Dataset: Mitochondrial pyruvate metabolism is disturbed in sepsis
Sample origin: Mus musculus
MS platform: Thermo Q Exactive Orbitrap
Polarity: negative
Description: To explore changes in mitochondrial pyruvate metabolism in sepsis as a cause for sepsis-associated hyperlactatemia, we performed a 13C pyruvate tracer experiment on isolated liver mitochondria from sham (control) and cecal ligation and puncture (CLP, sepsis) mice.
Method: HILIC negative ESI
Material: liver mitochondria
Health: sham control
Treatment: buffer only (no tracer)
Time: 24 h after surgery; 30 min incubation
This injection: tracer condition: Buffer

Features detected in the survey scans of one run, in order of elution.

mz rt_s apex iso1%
455.420 1914 1.2e6 31
255.241 1915 2.0e6 -
869.529 1915 1.2e6 54
381.257 1915 1.1e6 21
486.390 1915 7.8e5 -
425.336 1915 1.4e6 -
293.247 1915 8.5e5 -
256.242 1915 8.4e5 -
440.348 1915 5.5e5 -
471.379 1915 4.9e5 -
257.238 1916 8.8e6 -
113.024 1916 1.5e6 -
483.326 1916 6.4e5 -
463.287 1916 6.2e5 -
881.513 1916 4.8e5 57
256.229 1916 8.9e5 -
147.030 1917 4.7e5 -
339.324 1918 5.6e5 -
328.283 1919 4.5e5 -
439.316 1919 1.6e6 28
473.358 1920 8.9e5 -
326.268 1920 1.4e6 22
558.401 1920 5.2e5 -
381.346 1921 1.2e6 -
583.352 1921 8.8e5 -
481.400 1921 1.1e6 32
152.035 1921 5.2e5 -
537.488 1923 3.6e6 40
281.238 1923 2.9e6 21
671.464 1923 8.0e5 50
281.235 1924 1.0e6 -
281.262 1924 5.7e5 -
764.548 1924 1.4e6 55
574.414 1924 6.7e5 -
281.230 1924 5.5e5 -
727.608 1925 1.1e6 48
532.385 1925 5.0e5 -
564.507 1925 4.6e6 -
1036.786 1925 6.8e5 65
468.416 1925 4.5e5 -
463.326 1926 1.4e6 -
70.314 1926 9.6e5 -
576.430 1926 7.9e5 -
319.220 1926 6.4e5 -
337.320 1927 3.8e6 24
613.522 1927 2.5e6 43
627.538 1927 1.4e6 45
453.280 1927 1.4e6 -
441.368 1927 1.2e6 26
363.249 1927 8.0e5 -
391.250 1927 7.1e5 -
440.373 1927 6.4e5 -
427.353 1927 6.2e5 -
740.511 1927 5.9e5 -
417.323 1927 4.8e5 -
563.504 1927 1.2e7 -
317.223 1927 1.8e6 -
499.329 1927 1.4e6 31
565.511 1927 1.1e6 -
355.262 1927 9.9e5 33
341.267 1927 7.2e5 -
539.369 1927 5.4e5 -
775.453 1927 5.1e5 -
283.262 1928 3.2e6 -
282.242 1928 8.4e5 -
327.252 1929 1.4e6 -
845.530 1929 1.1e6 -
284.258 1929 7.3e5 -
318.227 1930 5.2e5 -
281.226 1930 4.3e5 -
281.265 1931 4.7e5 -
452.277 1931 6.0e6 -
281.256 1931 2.8e6 20
846.533 1931 5.8e5 -
821.531 1932 3.4e6 48
747.516 1932 3.3e6 -
397.342 1932 5.4e5 -
337.309 1933 1.2e6 -
736.490 1933 4.6e5 -
523.374 1933 1.6e6 -
748.519 1933 1.5e6 26
602.482 1933 8.3e5 -
212.069 1933 5.9e5 -
284.266 1934 5.8e5 -
112.001 1935 6.9e5 -
147.030 1935 4.6e5 -
524.378 1935 5.3e5 -
331.262 1936 9.1e6 25
393.346 1936 2.0e6 27
453.368 1936 1.1e6 -
465.303 1937 9.3e6 28
284.258 1937 4.7e5 -
568.505 1938 8.3e5 -
417.331 1940 8.8e5 25
345.280 1941 3.3e6 20
697.437 1941 8.0e5 -
605.405 1941 9.6e5 37
505.374 1942 5.9e6 -
401.337 1943 9.4e5 -
297.278 1943 5.1e5 -
469.436 1944 7.8e5 27
909.545 1944 4.5e5 -
269.247 1945 9.9e6 17
365.340 1945 9.7e5 -
443.384 1945 7.6e5 -
299.269 1946 7.4e5 -
536.442 1946 5.3e5 -
325.320 1947 6.7e5 -
457.399 1948 9.0e6 27
433.355 1948 5.9e5 -
478.293 1949 1.8e6 -
455.420 1951 1.5e6 27
534.463 1951 8.6e5 35
416.308 1951 5.2e5 -
389.288 1952 7.6e5 27
329.197 1952 6.7e5 25
546.419 1952 4.9e5 -
588.430 1953 2.0e6 38
469.400 1953 1.2e6 36
353.315 1954 4.0e6 24
415.305 1954 2.1e6 -
506.378 1954 1.7e6 -
479.296 1954 4.5e5 -
113.024 1955 1.4e6 -
339.299 1955 8.9e5 -
690.282 1955 4.7e5 -
590.445 1956 5.3e6 31
798.534 1956 5.6e5 -
98.061 1956 5.3e5 -
487.374 1957 1.2e6 30
309.269 1957 4.7e5 -
553.385 1958 1.4e6 35
539.369 1958 4.4e5 -
609.321 1958 7.9e5 40
341.315 1959 7.2e5 20
383.326 1959 4.9e5 -
113.024 1960 1.3e6 -
75.009 1960 1.3e6 -
515.343 1960 4.8e5 -
797.531 1960 1.1e6 -
323.305 1960 7.1e5 25
432.383 1962 7.5e5 33
394.331 1962 6.8e5 26
75.009 1962 1.2e6 -
537.390 1966 3.9e6 35
295.262 1966 2.2e6 22
455.384 1967 7.0e6 25
857.514 1967 6.6e6 50
833.515 1967 3.6e6 -
513.346 1967 1.4e6 31
335.268 1967 1.0e6 21
98.397 1967 9.8e5 -
357.277 1967 6.6e5 28
98.396 1967 5.9e5 -
431.340 1967 1.2e6 26
279.243 1967 9.4e5 -
540.364 1967 5.6e5 -
861.546 1968 6.2e5 -
395.362 1968 4.8e6 26
331.265 1969 1.9e6 21
438.357 1970 2.9e6 28
560.435 1971 4.2e6 34
457.363 1971 6.7e5 -
469.364 1971 7.1e5 28
378.336 1972 8.7e5 27
212.080 1972 4.4e5 -
602.445 1973 6.6e6 32
572.435 1974 6.5e5 -
605.464 1975 6.6e6 17
839.483 1976 1.4e6 50
606.457 1978 7.0e5 36
424.389 1979 9.0e5 30
469.436 1981 1.1e6 32
815.484 1982 2.8e6 50
113.024 1983 1.2e6 -
814.557 1984 7.3e6 47
806.494 1987 2.9e6 49
816.563 1987 1.0e6 -
492.405 1987 7.5e5 -
333.278 1988 7.0e5 -
283.254 1989 2.0e6 -
134.894 1990 2.8e6 -
113.024 1990 1.5e6 -
136.891 1990 8.0e5 -
508.349 1990 5.7e5 -
768.487 1990 6.9e5 -
791.484 1991 5.3e6 51
576.457 1991 1.7e6 -
363.324 1991 4.6e5 -
316.260 1991 5.4e5 -
343.283 1992 7.1e5 29
70.817 1992 6.0e5 -
567.535 1993 4.4e6 39
773.531 1993 3.6e6 47
835.529 1993 1.4e6 28
213.074 1993 6.8e5 -
284.258 1993 6.2e5 -
554.346 1993 8.5e6 -
883.529 1993 4.9e6 54
616.461 1993 4.1e6 36
767.484 1993 1.5e6 -
783.498 1993 1.1e6 28
319.239 1993 8.5e5 -
212.080 1993 5.3e5 -
629.554 1993 4.4e5 60
615.538 1994 7.9e5 50
778.594 1994 6.7e5 45
442.389 1994 5.2e5 -
834.524 1995 2.7e6 -
782.495 1995 2.1e6 -
283.275 1995 6.0e5 -
618.476 1996 1.2e7 39
743.484 1996 2.5e6 46
859.530 1997 2.0e6 50
329.267 1997 1.3e6 -
746.504 1997 6.6e5 -
775.537 1997 4.6e5 -
430.372 1998 4.9e5 -
212.080 1998 4.8e5 -
745.501 1999 1.4e6 -
526.458 1999 8.5e5 -
210.059 1999 4.6e5 -
810.526 1999 5.9e6 50
555.349 2001 2.4e6 -
737.520 2001 1.8e6 -
429.368 2002 1.6e6 -
283.272 2002 1.4e6 -
620.483 2002 8.7e5 -
96.170 2002 6.9e5 -
215.073 2002 4.7e5 -
212.080 2002 4.7e5 -
214.081 2002 4.6e5 -
736.517 2004 4.0e6 -
738.523 2005 4.6e5 -
568.505 2009 4.5e5 -
823.546 2009 7.3e5 -
586.450 2009 4.4e5 45
812.532 2010 8.4e5 20
509.432 2010 6.2e5 31
841.499 2011 6.6e6 55
309.278 2011 1.2e7 22
90.836 2011 1.2e6 -
90.948 2012 4.9e5 -
212.080 2013 4.9e5 -
90.836 2013 6.9e5 -
832.510 2014 4.3e5 -
820.508 2014 9.5e5 -
147.030 2016 4.4e5 -
793.499 2017 4.7e6 50
570.521 2017 5.6e5 -
604.461 2018 4.9e5 40
212.069 2018 6.0e5 -
445.352 2021 1.5e6 -
762.531 2021 9.4e5 47
452.384 2021 6.8e5 31
392.362 2021 4.8e5 -
359.293 2021 4.6e5 -
769.500 2022 6.1e6 49
888.571 2022 1.4e6 -
564.474 2022 6.3e5 -
492.405 2024 7.3e5 31
580.361 2026 9.7e5 -
868.518 2026 5.8e5 -
212.080 2026 4.6e5 -
889.575 2026 8.1e5 -
808.511 2027 5.0e5 -
718.313 2028 5.1e5 -
212.069 2028 6.0e5 -
514.458 2029 4.5e5 -
130.944 2030 1.1e7 -
865.575 2032 9.9e5 -
842.578 2032 7.7e5 -
408.346 2033 5.1e5 24
297.278 2036 7.2e5 -
99.009 2036 7.3e5 -
130.944 2037 1.0e7 -
147.030 2037 4.7e5 -
864.572 2038 1.7e6 -
542.453 2038 4.9e5 -
529.477 2039 8.1e5 -
740.522 2039 5.0e5 54
840.572 2040 5.2e6 50
819.515 2040 5.5e5 -
130.944 2040 1.0e7 -
764.521 2041 9.8e5 53
528.474 2043 2.5e6 -
788.521 2043 1.7e6 51
468.452 2043 6.4e5 -
594.485 2043 6.6e5 -
589.469 2044 7.6e5 17
714.506 2044 2.6e6 41
843.515 2044 5.7e5 58
588.466 2046 1.9e6 -
147.030 2046 4.4e5 -
147.030 2047 4.5e5 -
130.944 2048 1.1e7 1
325.309 2048 5.1e5 -
145.014 2048 4.8e5 -
480.308 2051 1.8e6 27
141.017 2052 1.2e7 -
85.029 2052 7.5e5 -
578.490 2052 2.5e6 -
145.087 2053 5.1e5 -
579.493 2054 9.6e5 -
85.029 2054 7.9e5 -
130.944 2055 9.9e6 -
202.108 2058 8.0e5 -
174.113 2058 4.8e5 -
108.996 2061 1.9e6 -
117.056 2062 9.2e5 -
171.066 2062 4.7e5 -
96.960 2062 8.8e5 -
147.030 2062 5.2e5 -
214.181 2063 1.3e6 -
169.017 2064 1.5e6 -
116.928 2066 4.4e6 -
94.981 2066 6.2e5 -
302.232 2067 5.2e5 17
318.226 2067 4.8e5 -
183.027 2068 5.8e5 -
308.146 2068 4.4e5 -
223.019 2069 7.2e6 -
116.928 2069 4.5e6 -
113.022 2069 3.7e6 4
99.006 2069 1.3e6 -
87.045 2070 1.3e7 -
185.043 2070 1.1e6 -
172.958 2070 4.5e5 -
204.970 2072 4.7e5 -
181.009 2072 2.3e6 -
169.012 2072 7.1e5 -
87.045 2073 1.3e7 -
112.985 2073 9.3e5 -
166.993 2073 5.0e5 -
147.030 2073 4.5e5 -
235.017 2073 6.9e5 -
127.001 2074 1.1e7 -
345.013 2074 3.4e6 -
251.050 2074 1.2e6 -
246.980 2074 8.0e5 -
169.048 2075 3.7e6 -
303.003 2075 1.3e6 -
157.012 2075 5.7e5 -
263.011 2076 5.0e6 7
248.996 2076 1.1e6 -
317.018 2076 7.4e5 -
277.027 2076 1.5e6 9
330.998 2076 1.4e6 8
385.006 2076 5.5e5 -
276.990 2076 4.6e5 -
359.029 2077 4.8e5 -
345.013 2077 4.6e6 10
209.004 2077 2.8e6 6
413.001 2077 6.7e5 -
127.001 2078 1.2e7 -
141.014 2078 1.0e6 -
485.023 2078 8.9e5 16
116.972 2078 7.7e5 -
415.056 2078 5.9e5 -
143.991 2078 5.0e5 -
551.031 2080 2.2e6 -
427.017 2080 2.1e6 11
633.034 2080 1.0e6 -
333.052 2080 9.6e5 -
567.027 2080 8.6e5 19
509.021 2080 6.9e5 17
715.037 2080 5.2e5 -
387.024 2080 1.4e7 10
469.028 2080 6.1e6 15
291.006 2080 4.5e6 -
373.008 2080 3.0e6 10
537.016 2080 8.5e5 -
649.029 2080 4.4e5 -
142.020 2081 6.4e6 19
455.012 2081 1.5e6 15
127.996 2081 5.3e5 -
141.020 2083 8.9e5 -
127.001 2084 9.8e6 -
99.009 2086 9.5e5 -
130.944 2087 8.3e6 -
161.045 2087 4.9e6 -
87.045 2088 1.1e7 -
87.045 2090 1.0e7 -
320.995 2092 5.8e5 -
402.998 2092 4.4e5 -
113.024 2093 1.9e6 -
365.029 2096 1.7e6 -
462.088 2096 1.0e6 23
447.033 2096 7.9e5 19
283.027 2100 5.0e6 5
202.026 2100 2.7e6 -
284.027 2100 5.0e5 29
174.002 2100 4.6e5 17
173.104 2100 4.4e5 -
269.012 2103 7.3e5 12
156.991 2103 2.0e6 5
161.045 2104 4.8e6 -
187.009 2104 1.4e6 -
381.007 2104 9.9e5 12
87.045 2104 9.0e6 -
